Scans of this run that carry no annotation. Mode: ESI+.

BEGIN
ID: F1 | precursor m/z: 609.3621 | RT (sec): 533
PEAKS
'609.362','100'
'607.304','5'
'606.439','14'
'547.186','3'
'508.315','3'
'497.232','4'
'487.278','4'
'477.232','4'
'450.734','3'
'399.189','4'
'393.062','4'
'393.031','4'
'363.787','3'
'345.055','4'
'344.080','5'
'342.653','4'
'337.246','6'
'321.171','3'
'311.179','6'
'311.008','5'
'277.207','4'
'257.866','4'
'247.205','4'
'243.158','4'
'223.867','5'
'213.105','3'
'184.073','10'
'104.109','7'
END

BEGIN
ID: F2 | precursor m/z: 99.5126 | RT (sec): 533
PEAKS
'98.008','43'
'97.043','6'
'97.009','100'
'96.010','20'
'89.002','10'
'88.004','51'
'87.006','8'
'83.986','9'
'77.999','15'
'76.016','12'
END

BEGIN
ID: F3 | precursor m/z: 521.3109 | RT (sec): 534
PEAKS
'521.309','67'
'507.366','3'
'506.368','10'
'498.498','2'
'472.187','2'
'355.151','2'
'341.305','2'
'258.108','2'
'185.077','5'
'184.074','100'
'166.065','3'
'124.999','11'
'104.106','30'
'86.061','3'
END

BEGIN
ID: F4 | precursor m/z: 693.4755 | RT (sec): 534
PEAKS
'693.479','100'
'638.637','3'
'635.814','3'
'561.496','3'
'561.408','3'
'541.363','3'
'513.312','3'
'483.787','3'
'460.238','3'
'420.202','3'
'420.106','3'
'412.836','3'
'391.788','3'
'363.387','3'
'357.716','3'
'352.772','3'
'352.169','3'
'347.249','3'
'277.217','4'
'243.087','3'
'208.927','3'
'192.121','3'
'189.035','3'
'185.074','3'
'184.075','18'
'170.056','3'
'121.064','6'
'80.064','3'
END

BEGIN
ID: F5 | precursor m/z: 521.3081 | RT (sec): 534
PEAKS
'521.310','65'
'506.363','5'
'326.671','2'
'305.251','2'
'264.131','2'
'258.107','3'
'185.075','3'
'184.074','100'
'125.001','11'
'104.108','29'
'86.097','3'
END

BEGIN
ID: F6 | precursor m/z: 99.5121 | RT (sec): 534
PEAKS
'98.006','23'
'97.009','100'
'96.004','3'
'94.030','10'
'89.937','5'
'88.004','79'
'87.001','3'
'85.025','8'
'80.992','8'
'79.997','7'
'79.017','12'
'79.000','16'
END

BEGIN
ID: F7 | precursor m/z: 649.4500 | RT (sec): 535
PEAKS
'649.451','100'
'646.282','1'
'625.773','2'
'598.993','2'
'587.244','2'
'566.756','2'
'538.994','2'
'517.774','2'
'466.818','2'
'357.986','1'
'333.130','2'
'320.008','2'
'279.157','1'
'277.980','2'
'272.879','2'
'258.252','2'
'233.192','1'
'227.875','2'
'207.183','1'
'202.804','1'
'185.076','2'
'184.075','5'
'139.886','1'
'135.064','2'
'125.000','2'
'123.116','2'
'92.059','2'
'89.060','2'
END

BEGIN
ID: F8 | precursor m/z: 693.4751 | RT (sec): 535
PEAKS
'693.480','100'
'640.683','3'
'595.228','3'
'549.428','3'
'488.591','3'
'480.571','3'
'465.092','3'
'455.755','3'
'440.891','4'
'436.238','3'
'372.980','3'
'346.766','5'
'339.824','4'
'322.166','3'
'272.860','3'
'262.825','3'
'239.060','3'
'230.167','3'
'211.130','3'
'197.016','4'
'196.995','3'
'185.074','3'
'184.077','23'
'147.082','3'
'135.112','3'
'133.086','4'
'120.078','3'
'89.061','3'
END

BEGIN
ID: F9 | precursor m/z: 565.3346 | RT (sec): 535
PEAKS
'565.332','100'
'563.400','20'
'563.352','8'
'562.395','46'
'539.496','7'
'531.712','5'
'531.404','5'
'507.795','4'
'498.490','9'
'478.305','5'
'447.092','5'
'425.186','5'
'406.297','5'
'390.201','5'
'364.794','4'
'361.016','5'
'314.753','6'
'275.005','6'
'191.889','5'
'184.073','9'
'170.010','6'
'151.151','5'
'120.084','4'
'116.100','7'
'111.982','6'
'98.974','6'
'97.063','5'
'95.086','5'
END

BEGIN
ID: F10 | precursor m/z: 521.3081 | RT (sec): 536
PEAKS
'521.312','57'
'519.382','3'
'518.380','16'
'506.357','7'
'477.197','2'
'446.675','2'
'341.775','2'
'341.306','4'
'314.796','2'
'271.159','2'
'258.107','3'
'207.146','2'
'184.074','100'
'166.064','3'
'149.097','2'
'125.001','9'
'104.107','26'
'86.096','4'
END

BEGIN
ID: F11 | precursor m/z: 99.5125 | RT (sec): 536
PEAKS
'98.008','9'
'97.011','100'
'96.008','17'
'89.002','35'
'88.005','73'
'86.995','9'
'77.999','8'
END

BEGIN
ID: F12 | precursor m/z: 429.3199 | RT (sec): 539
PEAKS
'429.321','100'
'419.141','1'
'370.311','1'
'366.062','1'
'358.657','1'
'313.305','2'
'312.303','13'
'311.366','1'
'311.293','63'
'303.022','2'
'267.276','1'
'262.258','1'
'237.031','1'
'227.068','1'
'110.976','2'
'95.084','2'
'85.028','17'
END

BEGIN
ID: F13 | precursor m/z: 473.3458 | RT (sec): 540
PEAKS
'473.346','100'
'471.305','3'
'447.184','3'
'441.930','2'
'396.928','2'
'386.368','2'
'383.280','2'
'369.134','2'
'366.113','2'
'315.188','2'
'301.982','2'
'293.156','2'
'271.165','2'
'255.971','3'
'235.145','3'
'220.981','3'
'215.188','2'
'170.032','3'
'165.097','3'
'159.041','2'
'157.018','2'
'142.084','3'
'133.065','2'
'132.991','3'
'107.048','2'
'92.951','3'
'80.949','3'
'75.925','2'
END

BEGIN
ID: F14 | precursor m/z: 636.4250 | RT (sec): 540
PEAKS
'636.421','53'
'634.396','4'
'563.528','4'
'496.805','5'
'486.888','5'
'465.325','5'
'456.875','4'
'448.037','4'
'435.323','4'
'426.731','4'
'338.033','5'
'331.220','4'
'298.324','4'
'275.854','4'
'261.831','4'
'232.811','4'
'185.074','4'
'184.940','5'
'184.822','4'
'184.074','100'
'184.044','4'
'184.015','4'
'162.915','4'
'124.998','11'
'104.111','5'
'93.051','4'
'86.098','7'
'82.948','5'
END

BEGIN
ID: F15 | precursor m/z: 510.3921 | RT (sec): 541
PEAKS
'510.387','55'
'508.375','100'
'507.356','8'
'502.322','7'
'494.392','8'
'473.768','8'
'472.244','13'
'419.053','8'
'391.029','7'
'384.824','7'
'371.265','9'
'331.219','7'
'314.007','6'
'309.206','10'
'302.901','7'
'259.852','6'
'240.103','13'
'205.974','7'
'198.963','7'
'184.075','46'
'181.028','12'
'166.061','18'
'125.000','36'
'124.047','8'
'113.095','8'
'104.107','72'
'86.099','14'
'82.944','7'
END

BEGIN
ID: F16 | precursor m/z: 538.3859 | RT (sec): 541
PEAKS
'538.393','56'
'520.383','12'
'517.175','12'
'507.521','29'
'498.486','12'
'495.017','11'
'490.338','18'
'468.869','13'
'465.964','14'
'425.278','12'
'410.902','19'
'408.204','18'
'389.782','13'
'371.070','20'
'362.282','14'
'261.267','21'
'253.118','19'
'225.048','13'
'209.859','13'
'207.067','15'
'196.988','11'
'187.007','11'
'184.072','100'
'177.122','18'
'150.985','15'
'136.933','11'
'136.120','14'
'104.107','22'
END

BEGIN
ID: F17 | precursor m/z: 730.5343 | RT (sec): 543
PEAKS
'730.542','32'
'727.406','5'
'669.095','6'
'666.569','7'
'564.783','5'
'553.280','6'
'553.241','5'
'521.280','6'
'462.715','7'
'426.463','5'
'397.241','6'
'377.189','5'
'368.034','6'
'334.883','5'
'332.818','7'
'295.175','7'
'262.971','7'
'256.822','6'
'223.127','7'
'205.105','5'
'184.074','100'
'184.037','6'
'171.023','6'
'164.134','7'
'129.067','6'
'125.003','7'
'104.108','5'
'98.102','5'
END

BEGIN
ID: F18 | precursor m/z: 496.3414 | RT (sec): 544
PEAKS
'496.336','93'
'494.339','18'
'494.198','29'
'470.739','24'
'464.069','16'
'462.747','17'
'462.180','25'
'434.229','17'
'415.992','18'
'404.290','17'
'368.350','23'
'321.249','17'
'314.286','17'
'309.172','20'
'287.998','19'
'259.948','20'
'258.112','19'
'208.024','23'
'193.097','20'
'184.074','100'
'183.950','18'
'181.128','18'
'170.058','19'
'169.061','17'
'143.002','19'
'125.001','31'
'113.096','17'
'99.080','16'
END

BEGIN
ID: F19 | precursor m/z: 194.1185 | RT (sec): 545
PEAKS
'189.047','100'
'186.109','51'
'183.180','79'
'172.982','57'
'170.084','57'
'154.932','37'
'137.094','49'
'136.121','56'
'136.089','21'
'135.044','35'
'128.979','49'
'118.983','46'
END

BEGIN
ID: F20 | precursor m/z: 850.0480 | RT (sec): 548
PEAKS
'847.420','4'
'846.765','6'
'846.536','7'
'834.873','4'
'810.025','4'
'809.008','17'
'808.757','7'
'807.998','100'
'675.983','9'
'601.666','4'
'563.969','5'
'544.769','5'
'542.484','5'
'485.010','4'
'467.041','5'
'438.189','5'
'365.256','5'
'359.937','4'
'323.288','4'
'308.956','5'
'293.171','4'
'280.791','4'
'276.977','5'
'184.073','39'
'175.991','4'
'129.099','5'
'125.000','5'
'86.095','4'
END

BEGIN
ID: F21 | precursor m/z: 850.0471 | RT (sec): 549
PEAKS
'850.040','14'
'847.503','3'
'845.385','4'
'823.184','3'
'814.751','4'
'814.553','5'
'810.008','3'
'809.010','12'
'808.000','100'
'768.475','3'
'755.957','3'
'675.988','12'
'362.075','3'
'359.951','5'
'311.295','3'
'306.142','3'
'299.922','6'
'277.992','3'
'266.111','3'
'263.243','3'
'247.930','4'
'245.936','4'
'224.004','3'
'211.945','3'
'196.108','3'
'184.075','22'
'167.078','3'
'120.082','3'
END

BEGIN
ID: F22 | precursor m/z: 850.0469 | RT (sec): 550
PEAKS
'850.044','31'
'809.007','13'
'808.914','4'
'807.999','100'
'805.332','3'
'787.257','4'
'695.986','3'
'687.609','3'
'675.982','5'
'580.632','3'
'543.962','4'
'523.945','3'
'431.945','4'
'425.813','3'
'364.077','3'
'319.931','4'
'317.929','3'
'299.928','5'
'247.938','3'
'245.940','5'
'236.961','4'
'230.928','4'
'228.910','5'
'227.930','6'
'184.075','15'
'155.979','3'
'86.099','6'
'84.085','4'
END

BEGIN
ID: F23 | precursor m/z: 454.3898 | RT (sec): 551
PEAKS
'454.386','100'
'426.307','12'
'419.355','12'
'418.328','12'
'393.752','10'
'391.846','15'
'337.303','13'
'331.061','10'
'327.117','15'
'305.180','12'
'299.128','12'
'295.086','11'
'261.965','14'
'241.077','11'
'232.060','14'
'215.015','10'
'211.135','12'
'200.055','10'
'184.104','17'
'181.148','14'
'157.021','10'
'153.015','11'
'123.115','13'
'121.063','11'
'103.040','11'
'99.080','23'
'97.100','11'
'85.030','36'
END

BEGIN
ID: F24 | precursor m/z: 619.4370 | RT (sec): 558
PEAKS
'619.442','100'
'574.287','7'
'540.008','19'
'477.980','12'
'455.987','11'
'423.770','9'
'415.975','10'
'413.837','9'
'393.970','8'
'353.958','7'
'351.959','9'
'331.952','11'
'329.194','8'
'310.997','7'
'299.138','8'
'267.938','12'
'265.952','12'
'250.780','7'
'247.930','8'
'245.938','10'
'243.943','10'
'242.926','8'
'228.911','8'
'217.002','8'
'212.920','10'
'184.074','62'
'123.113','7'
'78.933','8'
END

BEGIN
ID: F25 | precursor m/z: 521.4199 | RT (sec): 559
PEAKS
'521.417','100'
'519.354','13'
'507.489','15'
'501.388','19'
'498.489','19'
'472.666','10'
'387.057','10'
'382.189','11'
'374.265','17'
'371.272','11'
'366.294','10'
'358.795','10'
'347.294','27'
'299.062','10'
'295.101','9'
'287.198','10'
'211.014','11'
'207.174','15'
'207.146','13'
'203.028','13'
'189.159','10'
'184.072','63'
'165.090','10'
'139.115','9'
'125.000','15'
'104.106','52'
'103.045','11'
'89.056','13'
END

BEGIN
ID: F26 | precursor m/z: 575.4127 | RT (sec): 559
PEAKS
'575.413','100'
'573.271','7'
'553.990','7'
'537.512','6'
'529.191','8'
'504.574','7'
'478.346','8'
'442.807','6'
'440.781','7'
'431.749','6'
'422.740','7'
'416.821','7'
'397.337','6'
'375.302','8'
'345.199','7'
'306.829','7'
'293.185','8'
'279.118','6'
'233.235','7'
'218.995','8'
'193.096','8'
'184.072','7'
'168.892','7'
'168.004','8'
'140.985','8'
'139.007','7'
'133.088','8'
'131.974','6'
END

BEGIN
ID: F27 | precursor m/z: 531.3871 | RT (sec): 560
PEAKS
'531.388','100'
'529.351','6'
'515.377','8'
'512.440','7'
'490.230','4'
'467.719','5'
'462.983','4'
'385.278','5'
'373.270','6'
'365.008','4'
'359.256','4'
'319.194','4'
'285.081','5'
'261.909','4'
'234.977','4'
'223.027','4'
'216.194','4'
'205.106','6'
'205.000','4'
'199.029','5'
'197.131','4'
'185.131','4'
'184.869','4'
'184.076','4'
'174.105','4'
'140.892','4'
'129.057','4'
'121.102','4'
END

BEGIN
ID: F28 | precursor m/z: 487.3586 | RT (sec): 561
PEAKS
'487.362','100'
'485.102','8'
'467.371','7'
'455.309','7'
'443.205','6'
'434.937','12'
'409.137','6'
'390.289','7'
'382.927','9'
'380.269','9'
'371.761','7'
'350.049','8'
'338.875','7'
'335.229','9'
'273.263','8'
'261.222','7'
'259.082','9'
'232.817','7'
'230.805','9'
'227.144','6'
'214.994','7'
'184.070','7'
'174.097','6'
'169.077','7'
'157.084','7'
'143.087','11'
'133.101','7'
'113.065','6'
END

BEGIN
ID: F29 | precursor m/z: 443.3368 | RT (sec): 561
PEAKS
'443.338','100'
'427.379','8'
'420.132','6'
'409.181','6'
'404.259','6'
'400.198','11'
'383.831','9'
'380.795','6'
'361.157','6'
'359.843','8'
'359.258','7'
'344.185','9'
'340.329','7'
'314.199','8'
'303.185','9'
'282.794','8'
'271.097','7'
'217.071','5'
'199.021','8'
'198.081','8'
'175.003','7'
'169.086','6'
'166.128','8'
'165.093','8'
'159.079','7'
'157.029','6'
'151.013','7'
'95.085','5'
END

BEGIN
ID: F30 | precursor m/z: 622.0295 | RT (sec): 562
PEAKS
'622.031','100'
'620.523','3'
'620.466','3'
'619.466','4'
'544.909','4'
'540.001','11'
'455.985','6'
'453.126','3'
'415.995','4'
'413.973','3'
'373.962','7'
'349.963','5'
'325.208','3'
'290.927','5'
'290.146','4'
'290.007','4'
'274.929','3'
'245.933','7'
'245.122','3'
'243.941','4'
'227.928','6'
'210.919','5'
'207.985','4'
'206.966','4'
'206.033','3'
'186.968','3'
'183.069','3'
'167.940','3'
END

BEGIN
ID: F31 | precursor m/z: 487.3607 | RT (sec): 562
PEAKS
'487.362','100'
'485.236','4'
'485.114','8'
'484.254','5'
'471.266','4'
'443.219','4'
'437.429','4'
'433.371','4'
'415.761','4'
'391.782','4'
'380.767','6'
'371.260','6'
'299.272','5'
'299.107','5'
'281.812','4'
'281.249','4'
'272.100','5'
'259.209','5'
'258.041','5'
'233.084','5'
'217.149','4'
'217.124','4'
'204.032','4'
'184.075','4'
'171.003','5'
'137.061','7'
'133.106','10'
'127.076','5'
END

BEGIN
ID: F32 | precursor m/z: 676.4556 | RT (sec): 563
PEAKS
'676.452','54'
'674.866','5'
'674.431','6'
'674.282','5'
'655.322','4'
'620.973','4'
'591.053','4'
'579.026','5'
'543.304','5'
'528.536','4'
'527.652','4'
'509.079','4'
'403.944','4'
'387.907','5'
'357.235','5'
'341.308','5'
'285.174','4'
'284.966','5'
'237.081','4'
'231.019','5'
'205.107','4'
'194.120','4'
'186.073','5'
'184.073','100'
'161.025','4'
'160.919','4'
'124.999','7'
'113.056','4'
END

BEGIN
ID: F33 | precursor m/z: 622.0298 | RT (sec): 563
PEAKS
'622.030','100'
'620.435','6'
'619.440','14'
'619.377','4'
'558.020','4'
'545.411','2'
'540.006','11'
'515.781','3'
'477.994','6'
'470.076','2'
'455.989','2'
'437.220','3'
'393.977','4'
'349.965','3'
'337.213','4'
'309.958','3'
'287.941','3'
'279.230','3'
'269.934','3'
'265.951','3'
'247.935','3'
'246.918','3'
'243.053','2'
'229.919','6'
'226.909','3'
'225.930','5'
'184.071','4'
'123.075','2'
END

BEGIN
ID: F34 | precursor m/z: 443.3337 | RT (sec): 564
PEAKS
'443.335','100'
'441.081','4'
'423.349','4'
'422.818','6'
'411.201','6'
'405.141','5'
'399.830','4'
'377.346','4'
'377.062','5'
'373.301','6'
'352.172','4'
'345.304','4'
'341.182','4'
'340.165','6'
'339.155','4'
'337.201','7'
'334.071','4'
'295.178','5'
'225.040','4'
'213.834','4'
'194.093','5'
'187.028','5'
'167.116','4'
'139.890','12'
'122.036','7'
'96.022','5'
'95.085','6'
'82.946','6'
END

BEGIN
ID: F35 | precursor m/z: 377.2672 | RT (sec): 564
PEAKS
'377.264','100'
'357.276','14'
'348.789','28'
'342.188','20'
'341.187','12'
'336.178','16'
'333.280','14'
'300.164','19'
'290.935','13'
'287.235','12'
'272.834','14'
'229.028','13'
'217.070','11'
'210.018','12'
'195.101','12'
'164.152','12'
'157.016','12'
'149.061','12'
'145.106','18'
'143.088','13'
'133.904','10'
'131.000','18'
'123.117','14'
'102.091','11'
'95.084','14'
'93.069','17'
'83.087','22'
'81.066','11'
END

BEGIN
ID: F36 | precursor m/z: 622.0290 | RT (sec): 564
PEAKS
'622.029','100'
'620.444','7'
'619.439','17'
'587.511','2'
'540.995','3'
'540.018','8'
'512.433','3'
'475.992','5'
'457.996','5'
'455.994','3'
'425.337','3'
'413.975','3'
'399.384','3'
'393.977','4'
'341.179','4'
'331.951','4'
'309.959','3'
'287.946','3'
'274.928','3'
'267.938','4'
'265.947','3'
'246.923','3'
'243.943','6'
'241.140','3'
'229.920','3'
'228.913','3'
'208.929','3'
'106.078','3'
END

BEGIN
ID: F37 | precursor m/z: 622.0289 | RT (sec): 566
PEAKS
'622.029','100'
'620.446','13'
'619.440','37'
'589.105','3'
'540.002','11'
'477.990','3'
'475.998','3'
'464.274','3'
'393.968','3'
'391.993','3'
'371.247','2'
'352.944','2'
'342.190','7'
'341.184','7'
'331.951','6'
'309.957','3'
'290.930','4'
'289.940','3'
'288.933','3'
'287.950','3'
'267.947','4'
'249.996','2'
'247.931','6'
'246.921','3'
'245.939','2'
'227.928','4'
'189.031','3'
'143.971','3'
END

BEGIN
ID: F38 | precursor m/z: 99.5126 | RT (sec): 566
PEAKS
'98.006','42'
'97.108','12'
'97.009','100'
'89.002','30'
'88.004','98'
END

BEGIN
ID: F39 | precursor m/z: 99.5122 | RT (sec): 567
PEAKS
'98.000','13'
'97.030','14'
'97.010','100'
'96.008','12'
'89.001','30'
'88.004','37'
'87.005','41'
'83.996','10'
'78.999','38'
'77.998','14'
END

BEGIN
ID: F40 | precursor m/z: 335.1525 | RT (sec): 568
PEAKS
'335.155','100'
'333.156','65'
'281.087','24'
'279.079','55'
'245.046','31'
'243.055','44'
'241.051','25'
'239.047','17'
'227.058','22'
'227.040','19'
'225.043','76'
'223.040','17'
'203.028','23'
'201.010','19'
'199.027','18'
'199.004','41'
'189.007','49'
'185.010','65'
'177.022','21'
'174.992','54'
'172.992','30'
'168.997','18'
'166.999','30'
'155.004','21'
'148.990','20'
'142.980','24'
'140.982','28'
'122.975','21'
END

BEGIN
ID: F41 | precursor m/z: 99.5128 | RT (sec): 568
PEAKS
'98.007','15'
'97.954','4'
'97.010','100'
'94.943','3'
'89.002','19'
'88.005','39'
'87.009','7'
'81.043','4'
'78.999','5'
'78.001','7'
'76.934','4'
END

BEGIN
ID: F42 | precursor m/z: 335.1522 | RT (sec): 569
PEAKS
'333.204','21'
'281.085','31'
'280.087','29'
'279.085','76'
'265.078','21'
'243.054','56'
'229.054','23'
'227.055','55'
'225.043','100'
'209.015','27'
'205.025','32'
'190.999','37'
'189.008','56'
'186.981','21'
'185.013','66'
'184.985','34'
'182.995','33'
'177.020','25'
'174.992','48'
'170.995','37'
'167.012','38'
'165.022','31'
'157.011','32'
'154.999','43'
'143.000','31'
'139.006','26'
'128.983','22'
'114.984','26'
END

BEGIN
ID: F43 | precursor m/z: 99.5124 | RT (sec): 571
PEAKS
'98.007','50'
'97.010','100'
'96.011','7'
'93.000','17'
'89.952','6'
'89.016','14'
'89.002','24'
'88.005','62'
'87.003','29'
'79.996','9'
'78.999','7'
END

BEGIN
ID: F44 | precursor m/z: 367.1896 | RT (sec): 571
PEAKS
'365.153','23'
'344.182','52'
'342.170','37'
'341.165','30'
'339.176','100'
'326.162','30'
'323.142','36'
'322.166','22'
'321.179','26'
'321.151','35'
'309.087','21'
'304.141','39'
'303.150','27'
'285.178','21'
'285.141','45'
'267.781','25'
'264.272','37'
'202.044','25'
'199.028','27'
'199.003','28'
'189.006','62'
'178.091','22'
'176.985','41'
'174.991','63'
'163.019','20'
'147.014','33'
'141.022','39'
'125.985','27'
END

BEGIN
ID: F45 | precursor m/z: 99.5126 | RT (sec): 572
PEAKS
'98.008','14'
'97.933','6'
'97.044','6'
'97.010','100'
'96.008','11'
'89.003','15'
'88.027','7'
'88.004','45'
'87.007','11'
'79.001','12'
END

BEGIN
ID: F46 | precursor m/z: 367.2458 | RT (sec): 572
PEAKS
'367.250','100'
'365.188','9'
'343.181','12'
'332.153','10'
'321.162','23'
'318.871','12'
'303.188','18'
'303.140','11'
'283.263','12'
'255.013','9'
'253.133','12'
'237.111','9'
'210.948','9'
'201.041','10'
'195.966','10'
'191.016','9'
'190.995','15'
'184.881','11'
'174.994','16'
'173.031','20'
'173.009','14'
'168.979','12'
'152.999','10'
'142.997','29'
'124.887','9'
'93.070','9'
'86.094','11'
'82.943','11'
END

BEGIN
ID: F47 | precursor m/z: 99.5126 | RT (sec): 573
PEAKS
'98.005','17'
'97.060','7'
'97.009','100'
'96.010','15'
'89.003','16'
'88.006','44'
'82.067','6'
'79.001','28'
'77.997','7'
END

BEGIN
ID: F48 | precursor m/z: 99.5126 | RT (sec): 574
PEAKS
'98.009','26'
'97.009','100'
'96.008','3'
'90.943','3'
'89.004','5'
'88.004','50'
'87.001','14'
'84.946','4'
'79.000','21'
'78.001','9'
END

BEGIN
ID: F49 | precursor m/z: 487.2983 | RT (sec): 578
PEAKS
'487.294','60'
'485.346','6'
'485.261','5'
'485.112','48'
'475.473','5'
'451.206','6'
'449.226','4'
'432.236','23'
'431.234','90'
'405.234','4'
'405.208','4'
'383.233','5'
'377.176','7'
'376.177','17'
'375.171','100'
'348.700','5'
'321.111','6'
'320.114','6'
'319.112','52'
'299.151','4'
'264.050','12'
'263.047','75'
'219.112','5'
'217.157','4'
'209.067','6'
'189.150','4'
'171.144','11'
'160.083','6'
END

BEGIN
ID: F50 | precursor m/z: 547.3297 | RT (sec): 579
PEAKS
'545.257','3'
'528.502','3'
'527.989','6'
'509.286','9'
'505.315','2'
'489.302','11'
'488.298','39'
'487.299','100'
'487.226','6'
'432.243','6'
'431.236','49'
'377.182','2'
'376.177','19'
'375.174','93'
'359.398','2'
'337.122','3'
'320.111','12'
'319.108','50'
'278.026','3'
'264.047','9'
'263.047','52'
'184.072','12'
'183.079','5'
'166.090','3'
'125.000','3'
'117.961','3'
'115.963','3'
'104.110','5'
END

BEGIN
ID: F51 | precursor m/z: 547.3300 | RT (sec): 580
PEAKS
'537.003','2'
'509.279','7'
'489.307','6'
'488.302','27'
'487.298','100'
'432.242','9'
'431.237','38'
'377.178','3'
'376.176','21'
'375.173','95'
'320.114','5'
'319.108','39'
'264.051','5'
'263.047','48'
'184.074','10'
END

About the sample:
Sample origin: Homo sapiens
MS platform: maXis 4G
Preparation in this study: Plasma extracted with the blood plasma SOP; analysed by untargeted LC-MS/MS on a maXis 4G QTOF.
Study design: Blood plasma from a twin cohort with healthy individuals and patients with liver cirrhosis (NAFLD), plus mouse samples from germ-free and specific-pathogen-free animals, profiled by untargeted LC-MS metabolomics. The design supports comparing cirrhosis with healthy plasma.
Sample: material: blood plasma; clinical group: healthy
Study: Nobel twin study blood plasma
MassIVE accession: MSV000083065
